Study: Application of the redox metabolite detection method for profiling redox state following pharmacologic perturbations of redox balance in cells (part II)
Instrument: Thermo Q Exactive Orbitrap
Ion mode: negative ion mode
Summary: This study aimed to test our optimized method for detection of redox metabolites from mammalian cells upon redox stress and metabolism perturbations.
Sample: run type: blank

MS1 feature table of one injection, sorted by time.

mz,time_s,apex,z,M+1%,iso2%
168.013,611,1.5e4,-,-,-
323.920,611,1.5e4,-,-,-
466.989,611,1.5e4,-,-,-
100.973,613,3.2e4,-,-,-
362.912,613,2.8e4,-,-,-
320.896,613,2.8e4,-,-,-
159.103,613,2.7e4,-,-,-
109.041,613,2.6e4,-,-,-
173.046,613,2.4e4,-,-,-
116.072,613,2.4e4,-,-,-
228.205,613,2.2e4,-,-,-
426.861,613,2.0e4,-,-,-
257.412,613,2.0e4,-,-,-
312.913,613,1.9e4,-,-,-
342.879,613,1.8e4,-,-,-
362.876,613,1.8e4,-,-,-
322.863,613,1.7e4,-,-,-
213.077,613,1.7e4,-,-,-
306.885,613,1.6e4,-,-,-
299.044,613,1.6e4,-,-,-
179.989,613,1.6e4,-,-,-
227.093,613,1.4e4,-,-,-
297.886,615,2.7e4,-,-,-
72.993,615,2.6e4,-,-,-
174.954,615,2.5e4,-,-,-
208.935,615,2.1e4,-,-,-
257.910,615,2.0e4,-,-,-
130.096,615,2.0e4,-,-,-
183.031,615,2.0e4,-,-,-
124.040,615,1.9e4,-,-,-
122.036,615,1.8e4,-,-,-
221.182,615,1.6e4,-,-,-
167.108,615,1.5e4,-,-,-
114.936,617,3.5e4,-,-,-
355.188,617,2.1e4,-,-,-
127.897,617,2.1e4,-,-,-
306.918,617,1.9e4,-,-,-
500.815,617,1.9e4,-,-,-
192.103,617,1.7e4,-,-,-
123.009,617,1.7e4,-,-,-
